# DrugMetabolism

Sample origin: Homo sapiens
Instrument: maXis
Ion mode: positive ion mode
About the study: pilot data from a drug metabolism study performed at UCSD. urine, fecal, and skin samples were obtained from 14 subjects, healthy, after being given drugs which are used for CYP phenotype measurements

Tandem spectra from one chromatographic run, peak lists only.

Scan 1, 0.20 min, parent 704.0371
86.9144	2.5
223.9307	2.3
226.8827	2.3
232.9318	2.2
328.9060	2.8
344.8807	2.7
362.8932	3.5
435.9795	2.7
444.8698	2.2
450.7477	2.2
451.8718	2.4
466.8304	2.6
582.0192	2.2
613.8843	2.1
644.0136	100.0
645.0120	16.1
646.0253	3.1
680.7417	2.2

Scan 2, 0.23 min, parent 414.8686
80.9476	7.1
96.9242	10.7
98.9196	6.4
112.8960	5.2
160.0399	3.8
216.9213	7.9
218.9218	6.5
222.8683	4.1
226.8658	4.0
232.8929	12.6
255.0313	5.4
269.0515	5.1
309.0404	4.5
337.0356	9.9
359.0489	13.3
362.1641	4.0
375.0074	3.9
381.0275	100.0

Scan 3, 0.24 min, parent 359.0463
96.9215	5.1
112.8915	2.2
126.9783	2.7
146.0145	1.7
180.0071	3.2
199.9884	12.1
200.9942	1.7
204.0266	7.7
239.0406	2.1
240.8932	2.5
243.0329	2.5
255.0390	4.6
269.0525	18.6
287.0616	3.1
287.9315	1.8
301.0417	10.4
315.0524	3.8
359.0463	100.0

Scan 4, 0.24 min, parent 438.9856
80.9477	16.2
138.9073	7.3
191.0420	10.5
196.8655	5.8
198.8642	3.7
199.9925	3.8
206.8936	8.3
207.9810	3.3
254.8222	4.8
255.0398	5.6
256.8245	9.8
260.8320	5.2
322.7357	6.8
359.0453	4.6
381.0215	18.0
382.0190	4.9
403.0102	100.0
404.0188	11.3

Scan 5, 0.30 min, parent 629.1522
204.0253	2.1
279.0561	1.6
315.0812	10.4
316.0815	2.0
337.0630	100.0
338.0663	11.8
339.0693	1.8
629.1534	4.5

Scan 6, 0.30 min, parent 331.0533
128.0029	3.6
146.0061	5.1
152.0217	4.2
152.0369	4.6
164.0223	3.5
195.0456	4.4
198.1212	3.6
201.0559	5.0
203.0529	4.1
211.0722	4.1
225.0533	9.4
243.0652	6.8
269.0449	17.4
287.0500	11.2
288.0565	7.0
305.0610	12.6
313.0934	5.2
331.0543	100.0

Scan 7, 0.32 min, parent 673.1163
111.9726	3.6
131.8688	3.5
160.0629	3.7
204.0221	3.7
255.0283	3.6
315.0799	66.5
316.0833	3.9
317.0931	3.7
331.0507	9.8
332.0456	4.0
337.0641	78.0
338.0724	3.8
359.0416	5.9
381.0243	35.8
382.0252	8.9
428.9397	3.2
462.9535	3.5
673.1161	100.0

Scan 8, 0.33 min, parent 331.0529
123.0880	3.3
154.0148	3.3
169.0582	3.5
181.0635	12.3
207.0461	7.2
210.8901	3.8
223.0488	5.4
224.9947	4.1
225.0572	18.8
243.0645	18.8
251.8643	6.5
252.0801	4.4
261.0740	4.7
269.0511	7.1
281.7603	3.4
287.0581	9.6
305.0679	22.7
331.0523	100.0

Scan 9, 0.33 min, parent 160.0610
86.0599	10.5
88.0393	4.9
101.0494	2.4
104.0701	1.8
114.0557	21.4
123.0513	1.2
132.0664	70.5
132.0946	1.7
133.0680	1.3
149.9631	1.8
160.0618	100.0

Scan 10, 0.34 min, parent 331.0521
124.0039	3.1
126.0280	5.1
154.0264	3.9
167.9865	3.6
189.0550	3.0
201.0614	3.0
207.0404	5.1
213.0150	4.2
225.0574	12.9
231.0452	4.0
231.0628	3.7
243.0651	9.3
269.0482	12.6
270.0447	3.5
287.0464	9.0
305.0692	12.5
306.0650	5.1
331.0525	100.0

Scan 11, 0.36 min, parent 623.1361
287.0556	21.7
305.0640	11.1
315.0833	3.8
331.0476	100.0
332.0529	13.2
333.0499	10.1
337.0642	8.8
349.0571	9.7
350.0570	5.3
455.9958	4.2
475.9914	6.8
477.9881	11.7
540.0056	47.5
541.0040	4.2
558.0126	12.4
623.1379	51.0

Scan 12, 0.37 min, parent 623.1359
225.0564	5.6
250.9098	5.4
254.9261	5.0
269.9352	6.9
287.0560	16.6
305.0648	13.7
331.0495	100.0
331.9546	6.0
332.0497	16.5
349.0570	12.1
351.9600	8.8
393.9711	11.3
475.9920	7.6
477.9857	10.1
540.0081	43.5
541.0067	11.2
558.0158	14.0
623.1349	40.1

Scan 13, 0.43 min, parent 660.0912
152.0214	9.9
315.0778	100.0
316.0947	25.0
316.1359	5.8
320.9506	9.3
359.0447	27.3
362.9856	11.3
369.0006	23.3
375.0058	10.5
378.9969	11.3
380.0683	7.8
386.0038	10.5
389.9713	6.4
546.0526	19.2
564.0015	10.5
571.0855	9.3
587.0966	5.2
590.0916	8.1

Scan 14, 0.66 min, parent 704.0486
83.0242	6.5
184.0366	6.0
203.0548	6.3
210.0515	7.3
342.8967	10.1
348.0146	8.0
468.7257	8.3
480.9657	8.0
512.9171	6.5
584.8387	6.8
595.8063	6.5
607.3428	7.5
634.9259	10.6
636.9255	7.8
644.0114	100.0
645.0290	8.5
645.9941	8.0
686.9826	5.5

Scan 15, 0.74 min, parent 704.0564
124.0349	4.8
179.8076	14.6
319.9067	6.8
391.9757	8.0
537.1030	5.5
543.3130	5.7
576.6588	6.8
611.1168	5.9
621.7366	7.5
636.1450	4.1
643.3733	4.1
643.9360	14.8
644.0063	100.0
645.0107	20.7
682.8649	5.2
684.1216	6.6
688.8135	4.1

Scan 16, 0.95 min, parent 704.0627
84.0836	10.1
418.8456	5.5
422.7769	6.7
498.9190	5.0
509.2343	10.1
531.8961	4.2
569.3339	6.3
582.1322	5.9
586.8251	7.1
591.0284	7.1
599.8303	5.2
643.9072	3.6
644.0142	100.0
644.9483	4.4
645.0162	22.4
645.6537	7.1
648.6954	3.4
681.8488	3.6

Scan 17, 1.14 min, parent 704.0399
83.0189	8.9
166.9501	4.3
308.9726	3.7
454.9694	5.8
489.6995	4.9
544.7153	5.3
546.7932	4.1
600.8367	6.2
643.9052	3.9
644.0074	100.0
645.0156	24.5
645.2712	3.9
646.0093	10.7
668.6577	3.7
675.9256	10.3
683.9707	6.2

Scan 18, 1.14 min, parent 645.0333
360.8595	68.7
490.7367	71.9
507.8257	78.1
511.7782	81.3
512.8279	71.9
555.8476	78.1
568.8875	96.9
585.0779	81.3
614.7245	56.3
642.6665	100.0

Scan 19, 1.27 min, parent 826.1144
188.0707	23.1
205.0992	32.5
216.1040	7.7
308.9353	7.4
470.0570	8.3
578.7954	6.6
600.8870	7.2
616.8951	11.8
622.0280	100.0
623.0014	6.1
644.0070	7.4
654.8444	6.9
691.0452	6.3
704.8770	8.0
734.9166	7.7
736.9635	8.5
737.6859	6.3
739.9626	7.2

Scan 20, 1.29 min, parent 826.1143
118.0680	6.0
146.0603	4.4
185.0467	7.5
188.0709	22.1
189.0683	4.4
205.0917	20.5
246.9257	10.0
412.9190	5.6
524.6052	5.0
570.9986	5.4
601.7863	6.5
622.0332	100.0
623.0393	23.6
663.0084	5.4
690.1200	3.8
724.2040	6.1
746.9904	6.5
777.9701	4.2

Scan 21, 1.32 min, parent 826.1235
117.0576	5.0
146.0573	6.8
158.9658	6.1
186.9629	6.4
188.0699	13.4
189.0788	7.2
205.0910	17.2
290.9285	9.3
468.9492	5.2
541.0464	5.5
622.0259	100.0
622.9069	5.9
623.0359	17.0
644.0106	12.0
653.9862	5.5
682.4934	8.1
742.4385	5.5
771.0191	7.0

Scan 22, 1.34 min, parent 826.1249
123.1051	6.3
188.0759	19.6
205.0993	6.8
249.0605	7.3
308.1322	6.0
475.9084	4.6
483.8342	5.2
576.8477	4.6
605.0793	6.3
621.9661	9.1
622.0298	100.0
622.1400	4.8
623.0380	34.1
644.0109	8.3
726.9495	5.4
727.9743	4.9
737.8767	6.3
755.0184	4.5

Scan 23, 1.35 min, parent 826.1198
188.0710	26.8
203.0513	8.6
205.1035	15.5
206.1049	6.1
210.0521	3.8
210.1233	4.6
540.0035	8.0
607.1113	5.9
614.9832	3.6
622.0299	100.0
622.0971	4.6
623.0400	28.7
624.0365	5.9
636.9011	3.3
637.2148	3.8
644.0021	14.9
747.0057	3.5
752.4034	5.7

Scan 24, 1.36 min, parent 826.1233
146.0588	6.7
188.0741	8.4
189.0738	8.1
203.0494	3.7
205.0967	39.8
206.1012	3.4
249.0623	4.0
622.0312	100.0
622.1251	3.5
623.0316	12.4
632.0351	4.0
644.0103	3.4
645.0117	3.7
700.7591	3.7
724.9675	3.4
731.9311	4.2
746.0304	3.6
755.0717	3.6

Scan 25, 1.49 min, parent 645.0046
80.9498	28.6
175.0363	35.3
303.0719	19.3
415.0103	16.8
423.8479	20.2
429.7831	29.4
438.9145	25.2
440.9906	26.9
466.9349	13.4
522.7808	14.3
540.9400	24.4
553.9525	19.3
591.4620	26.9
622.0247	16.8
630.8946	17.7
645.0071	100.0

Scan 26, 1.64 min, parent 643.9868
323.8605	71.9
497.4559	84.4
502.8356	93.7
548.8649	50.0
554.8492	100.0
602.0050	75.0
641.5007	81.3

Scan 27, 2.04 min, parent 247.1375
116.0000	8.6
118.0638	9.8
124.0758	6.1
132.0813	8.1
132.9979	13.5
135.0077	9.6
146.0606	26.0
178.1508	4.9
186.9809	5.9
188.0713	100.0
189.0804	12.7
229.0899	8.1
247.1412	20.3

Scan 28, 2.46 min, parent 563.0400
232.9801	4.1
233.8880	4.8
271.0328	6.8
293.0131	100.0
293.0501	6.2
294.0052	6.8
295.0181	16.8
296.0183	10.3
308.9720	5.1
310.9345	4.5
311.0309	5.7
315.0071	9.2
316.9937	4.5
348.9943	3.8
398.8796	3.8
419.9337	7.4
524.9990	3.8
548.2365	8.2

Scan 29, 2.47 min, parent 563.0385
135.0414	8.9
232.9841	22.9
283.9524	7.0
293.0136	100.0
294.9893	7.6
295.0150	24.8
311.0230	10.2
312.0205	6.7
321.2506	13.1
355.1410	9.9
362.0140	10.8
404.9292	11.5
432.1849	9.9
439.9524	8.9
459.1674	13.1
494.9895	6.7
496.9178	8.9
498.8840	13.1

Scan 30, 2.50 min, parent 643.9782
125.0347	66.7
295.0129	72.9
344.8960	45.8
421.8742	100.0
470.7121	87.5
482.9839	58.3
498.9048	54.2
502.9398	52.1
511.3414	43.8
514.9022	68.8
516.9789	62.5
554.9466	52.1
579.9768	60.4
580.8141	54.2
590.9329	66.7
602.0438	75.0
604.9005	45.8
636.1119	47.9

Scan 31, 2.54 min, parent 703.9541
80.0422	9.1
80.9469	7.9
138.0568	7.1
187.0811	6.9
198.8786	8.1
256.1756	7.4
274.0921	19.2
328.1604	7.1
366.1375	7.9
372.0934	8.4
410.2006	6.9
416.9589	11.3
554.0563	7.4
555.3033	8.6
593.2019	8.8
644.0114	100.0
645.0248	20.9
646.0214	7.1

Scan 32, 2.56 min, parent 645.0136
129.0654	59.7
234.9890	45.4
249.1311	22.1
274.9764	40.2
285.9229	100.0
307.1792	20.8
373.2023	29.9
392.9181	40.2
517.7996	31.2
524.9647	31.2
526.7706	29.9
565.5026	45.4
576.8726	24.7
642.7217	75.3
645.0082	83.1

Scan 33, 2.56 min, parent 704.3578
84.0446	6.5
97.0285	7.1
127.0933	7.5
149.8783	6.9
167.0326	8.5
169.1348	7.1
204.0848	11.1
232.9867	7.9
353.1839	7.9
400.8609	10.5
502.8609	7.3
509.9387	7.7
514.2628	6.5
520.2808	7.7
600.8281	8.1
608.3322	9.1
608.6696	8.7
644.0092	100.0

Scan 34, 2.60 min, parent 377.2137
256.9650	4.9
260.9970	4.7
262.9221	6.2
272.8539	6.7
272.9841	8.2
278.9033	4.2
282.9635	6.0
298.9282	4.9
308.1876	4.9
332.9655	3.8
333.1226	4.2
356.9223	7.8
375.1996	4.4
377.2159	100.0

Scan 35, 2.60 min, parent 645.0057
236.1347	65.0
290.0750	87.5
322.9051	72.5
352.9816	95.0
362.9552	75.0
369.9928	62.5
411.0329	100.0
412.9263	77.5
430.1874	57.5
494.1977	52.5
498.5763	82.5
509.0744	77.5
514.2892	62.5
526.8954	67.5
563.1362	62.5
574.8732	52.5
604.8334	77.5
622.0048	60.0

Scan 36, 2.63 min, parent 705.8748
173.1053	8.0
174.1297	8.2
201.1257	12.3
207.1090	7.1
228.1395	8.6
240.0078	7.1
253.1661	8.4
300.2247	7.1
406.1112	7.3
519.7920	8.0
520.7887	7.1
567.9912	7.3
568.3321	7.1
572.8702	7.3
588.2222	7.6
594.6511	11.7
644.0109	100.0
645.0281	7.6

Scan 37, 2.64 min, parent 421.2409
223.1345	5.1
318.9712	4.3
340.9097	3.7
386.0694	6.9
395.0342	5.4
408.9282	3.8
421.2441	100.0

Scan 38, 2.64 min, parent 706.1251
135.0016	7.7
169.1313	5.1
201.1268	5.6
269.1261	6.7
307.1713	5.6
370.6970	5.6
370.9413	5.3
420.2364	6.0
424.2449	5.3
467.2729	7.7
469.9319	7.0
475.0657	6.3
548.7818	7.0
567.9908	7.0
590.0735	7.3
644.0112	100.0
644.9929	5.3
703.6902	9.4

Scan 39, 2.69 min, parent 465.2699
88.0413	4.6
90.9778	8.3
243.0120	6.6
251.0593	4.2
258.9136	7.3
267.9593	7.1
303.1344	8.8
306.9013	7.1
319.0028	6.1
364.8442	13.7
378.9970	9.3
396.8866	6.1
420.8521	4.6
440.9034	4.9
460.2102	6.6
463.0922	7.3
463.2545	4.4
465.2661	100.0

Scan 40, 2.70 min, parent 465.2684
305.1519	9.5
331.9491	6.2
351.9237	10.7
374.9682	5.0
398.8901	5.2
398.9585	11.4
413.4884	8.8
440.8801	8.1
463.2493	7.1
465.2714	100.0

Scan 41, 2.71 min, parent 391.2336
113.1372	5.3
176.0315	5.6
220.8055	12.5
220.9486	6.0
256.9820	3.9
267.1208	11.1
286.0201	9.1
289.0302	4.6
315.9246	8.8
321.9366	6.5
340.6926	4.2
389.2043	3.9
389.2332	7.4
391.2304	100.0

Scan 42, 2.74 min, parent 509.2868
152.1080	46.0
185.1148	76.0
201.9923	38.0
314.1237	46.0
317.8367	38.0
353.9660	50.0
406.4967	100.0
410.8637	56.0
410.9806	46.0
447.1183	44.0
465.0086	38.0
507.2815	52.0

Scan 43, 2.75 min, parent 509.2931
150.9301	4.8
220.9323	4.8
315.9442	4.8
337.1047	5.8
375.0230	7.2
378.4476	8.0
391.0714	5.0
395.9769	4.6
412.0049	5.4
415.1335	10.4
451.9780	4.4
480.9070	3.4
484.9521	9.4
509.2960	100.0

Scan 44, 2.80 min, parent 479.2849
116.1119	6.2
120.0797	5.8
136.9695	4.4
200.0463	5.0
220.9331	4.2
230.0754	6.0
234.9410	4.7
358.0447	4.9
363.0983	2.8
387.9991	3.1
400.8081	2.9
419.0541	4.9
450.2116	2.8
462.1661	6.3
479.2848	100.0

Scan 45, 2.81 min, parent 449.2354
224.9416	11.3
272.1616	13.4
305.9851	12.0
308.8377	14.4
323.0658	6.5
330.9926	14.4
342.0697	7.5
366.8633	6.2
367.1129	10.3
367.9241	6.2
378.8990	7.2
388.9785	9.9
389.9617	6.5
391.2376	7.2
406.9986	8.2
409.0741	15.1
413.7055	10.3
449.2395	100.0

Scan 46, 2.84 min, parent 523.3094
160.0932	6.4
178.0232	7.9
203.0347	7.6
221.0107	8.6
306.9983	6.4
326.0732	13.2
327.0654	26.5
341.0132	6.9
376.0267	9.2
381.9729	7.1
394.0072	6.6
398.9398	7.4
432.8522	7.1
448.5021	10.7
465.1288	10.9
520.1088	34.4
521.1122	18.3
523.3079	100.0

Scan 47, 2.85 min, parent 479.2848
82.9437	11.9
294.9308	8.1
301.1048	8.7
331.0380	10.4
355.9989	9.0
359.9716	11.3
360.9351	8.7
363.0935	7.8
398.8335	11.9
408.7897	6.9
438.9973	7.5
439.1001	5.7
461.0999	5.4
479.2855	100.0

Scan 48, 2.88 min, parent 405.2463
171.0200	4.6
229.1159	7.2
244.9658	11.5
266.9621	11.2
282.9039	7.2
312.1289	14.6
322.3615	9.7
322.9148	8.3
338.9454	6.6
346.8805	6.0
354.9142	12.0
355.1637	4.6
355.9170	5.4
365.0448	6.3
380.9396	7.7
383.0595	7.7
405.2469	100.0

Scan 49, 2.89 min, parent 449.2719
85.0247	7.0
218.0689	4.4
248.1435	7.2
257.7961	6.2
311.1915	8.5
317.1077	11.6
333.9295	5.7
345.9884	4.7
364.0990	9.6
365.9412	10.3
375.9221	7.8
405.9948	6.7
414.9952	5.9
428.1559	4.4
449.2718	100.0

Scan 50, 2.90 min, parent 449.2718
132.9854	5.5
182.0952	5.1
331.2075	6.0
338.9327	5.8
343.0883	6.4
348.2183	8.4
382.8488	4.9
389.9835	8.9
447.1755	7.5
449.2733	100.0

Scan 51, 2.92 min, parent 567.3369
152.0692	14.9
302.9130	11.1
338.0998	11.4
342.8498	12.8
374.1774	9.3
389.2310	10.7
399.0038	7.3
405.2425	11.4
415.7627	7.3
421.9962	11.1
429.2272	15.2
488.7798	10.7
494.9601	9.0
498.9655	8.6
500.7515	11.1
565.2474	14.5
565.2885	9.7
567.3371	100.0

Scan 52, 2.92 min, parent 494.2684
89.0228	73.4
233.0234	91.1
235.0410	66.7
235.9127	60.0
266.1678	46.7
298.8050	46.7
320.1840	91.1
329.9274	80.0
336.9886	60.0
337.1346	62.2
354.8785	80.0
358.9913	100.0
416.2320	51.1
434.1371	68.9
458.9846	40.0
459.1278	77.8
491.7964	68.9

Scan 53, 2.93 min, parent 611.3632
219.0980	3.6
226.1134	4.9
242.9479	7.0
342.0271	4.0
371.3676	5.2
387.0170	3.7
421.0460	4.3
428.9311	4.0
455.0368	4.7
460.9595	4.9
490.7885	5.2
502.9523	6.5
506.7105	3.9
508.5596	5.7
521.0749	3.7
562.7558	5.9
596.6675	4.9
611.3616	100.0

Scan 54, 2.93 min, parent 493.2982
80.9520	4.4
183.0536	8.1
231.0489	5.3
233.0243	4.1
265.1327	6.9
272.7867	2.5
288.9137	3.9
298.0208	2.8
344.0046	5.2
353.0328	3.1
365.0783	3.9
380.8922	3.0
406.9872	3.4
493.2958	100.0

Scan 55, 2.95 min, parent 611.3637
80.9489	11.9
175.0126	12.9
198.1234	8.9
288.9779	8.3
299.1406	9.9
300.9342	16.2
306.8712	11.2
336.0293	9.6
377.0627	13.5
493.4850	8.3
505.9499	13.9
551.0321	11.6
564.6741	8.3
568.2014	9.2
585.9146	12.2
588.9054	13.2
609.3354	9.6
611.3661	100.0

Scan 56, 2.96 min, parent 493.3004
99.9855	3.6
103.0747	6.1
153.1270	4.4
181.1391	7.0
292.9081	6.1
334.9088	4.3
347.0352	5.7
353.9452	4.4
371.0564	6.9
414.8590	5.9
416.2086	3.7
452.0724	4.7
453.3911	4.8
474.1024	4.0
478.1989	3.9
490.5796	5.4
491.2804	11.3
493.2985	100.0

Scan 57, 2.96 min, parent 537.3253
89.0604	8.4
134.0890	6.8
151.0726	12.5
166.0882	10.3
254.8853	6.8
296.1530	7.9
300.9289	9.2
302.7030	9.2
308.8915	9.0
339.2738	7.3
416.6828	6.8
435.2549	9.2
446.7480	7.1
475.0187	5.4
498.7743	5.7
505.1781	11.7
513.0240	7.1
537.3273	100.0

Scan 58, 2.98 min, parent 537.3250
89.0640	4.7
177.1069	2.5
232.9603	2.5
303.0656	2.7
323.1252	5.0
331.0760	2.7
334.1447	2.7
363.2428	3.2
408.9266	3.1
416.3502	3.0
426.9668	4.1
465.4790	3.4
475.9748	3.0
479.2467	3.1
501.3324	3.6
535.0375	2.6
535.1058	4.0
537.3250	100.0

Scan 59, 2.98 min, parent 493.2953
104.0758	7.0
147.1058	6.4
151.0752	18.0
178.8960	7.8
229.1447	7.0
247.0419	8.9
257.9019	5.9
272.8226	9.1
315.1172	9.6
349.0279	10.2
354.8932	5.4
381.0202	8.0
428.9905	8.6
431.9470	6.7
438.8649	7.0
453.1505	7.5
491.3006	14.7
493.2969	100.0

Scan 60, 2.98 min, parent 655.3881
210.9951	10.5
287.1155	7.8
288.0610	10.5
410.8560	10.8
439.8654	6.3
457.0761	7.2
499.9355	14.4
508.9610	15.6
532.9714	5.7
545.1239	5.1
553.7443	7.2
564.8079	5.4
579.7357	8.1
600.8788	5.1
635.4167	5.1
653.4573	5.4
655.3885	100.0

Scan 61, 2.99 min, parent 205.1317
100.9374	6.5
163.0013	11.2
178.1212	16.6
196.1331	6.0
205.1329	100.0

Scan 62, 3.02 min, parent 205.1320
178.1198	22.6
205.1329	100.0

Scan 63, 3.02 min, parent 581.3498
116.0739	4.3
264.0928	3.5
276.9543	3.4
330.9268	3.5
350.9297	5.8
382.8434	2.5
422.8167	2.4
454.9891	2.3
465.8824	1.9
519.2187	2.9
522.0887	3.4
530.6318	2.4
536.0803	2.2
579.3357	5.6
581.3520	100.0

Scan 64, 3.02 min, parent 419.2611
114.0043	12.6
135.0037	14.3
234.9274	7.2
271.1455	12.3
280.9572	8.2
297.9905	7.8
299.1404	74.4
299.1970	10.9
300.1388	38.2
300.8275	9.2
308.7570	9.6
312.1668	8.2
316.8133	11.6
361.1296	16.7
371.1111	12.3
383.7120	9.6
389.9682	6.5
419.2658	100.0

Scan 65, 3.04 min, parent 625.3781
269.9350	1.6
373.9692	1.2
415.9735	1.6
477.9928	2.2
540.0048	5.8
558.0195	1.8
622.0290	100.0
622.9774	1.0
623.0287	25.1
625.3759	12.3

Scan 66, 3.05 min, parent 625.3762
290.9284	1.1
393.9755	1.8
477.9867	1.3
540.0087	3.9
541.0054	1.2
558.0115	2.1
559.0201	1.0
622.0297	100.0
623.0319	31.1
625.3720	11.3

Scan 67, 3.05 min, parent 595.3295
178.9969	64.3
186.0776	73.2
201.1118	64.3
240.1293	58.9
293.1188	55.4
343.1611	50.0
344.1746	87.5
344.2597	89.3
348.1221	62.5
368.9962	57.2
402.0238	58.9
439.0596	51.8
468.2541	100.0
529.2503	66.1
572.8313	53.6
592.3145	78.6
593.1837	58.9
593.3386	67.9

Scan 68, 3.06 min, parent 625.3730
393.9622	1.2
475.9991	2.2
540.0101	7.3
558.0142	2.0
559.0200	1.0
621.9495	1.5
622.0295	100.0
623.0308	22.1
625.3761	10.7

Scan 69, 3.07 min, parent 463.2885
199.0899	4.7
203.0699	4.9
243.2153	4.2
252.9748	3.2
272.2088	3.2
288.1559	12.5
310.9938	4.4
319.9573	3.4
325.1505	4.6
333.0312	2.9
364.9970	4.7
423.0203	5.6
430.2822	4.2
435.0306	3.1
439.0032	4.1
456.1317	5.1
463.2860	100.0

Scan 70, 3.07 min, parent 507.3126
170.0596	6.7
205.1216	14.0
209.1204	6.7
221.8801	14.0
270.0606	13.2
307.9437	8.1
347.0918	6.5
361.0507	9.2
377.0314	6.2
411.8892	9.4
412.1706	6.5
418.9278	7.8
459.1441	10.5
460.1690	8.9
504.1084	8.9
504.2090	7.0
505.2303	7.0
507.3086	100.0

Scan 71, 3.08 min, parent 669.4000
133.0830	4.4
253.9288	4.0
343.1333	3.9
344.2306	4.8
394.7591	3.2
404.7596	3.6
437.9285	4.5
465.7615	3.0
494.2316	4.5
523.9114	3.8
573.0368	5.7
576.8264	5.0
582.5633	3.2
585.8033	3.2
622.0214	15.6
630.2273	3.1
636.1259	4.7
669.4017	100.0

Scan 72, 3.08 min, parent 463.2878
150.9675	7.9
187.1472	9.7
199.1771	9.1
225.1158	7.6
250.9511	6.7
271.1631	11.2
288.1557	13.0
297.1275	11.2
310.0373	6.7
331.1691	13.3
355.0534	7.3
419.1338	9.4
420.3346	7.3
452.1708	9.4
458.8827	9.7
459.3998	5.2
461.1214	14.8
463.2826	100.0

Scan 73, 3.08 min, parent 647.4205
133.0871	7.9
337.2238	7.6
355.2293	7.9
367.9434	12.0
385.1697	7.9
416.3233	7.9
457.9799	9.2
473.8343	7.9
486.2287	8.9
493.0656	9.5
502.0453	8.5
503.9346	13.3
524.5375	12.3
586.8569	7.6
604.1800	10.1
609.1050	8.2
644.0093	100.0
645.0120	7.6

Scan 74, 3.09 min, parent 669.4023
89.0610	7.3
328.1343	7.3
330.9121	7.7
358.8057	6.3
360.8281	7.0
415.2768	9.0
442.0352	9.2
484.9811	9.2
487.8804	7.7
492.2368	8.5
541.9149	7.5
578.9431	9.2
580.6307	9.9
584.8771	6.8
612.0275	7.5
647.0150	7.5
667.3842	15.0
669.4007	100.0
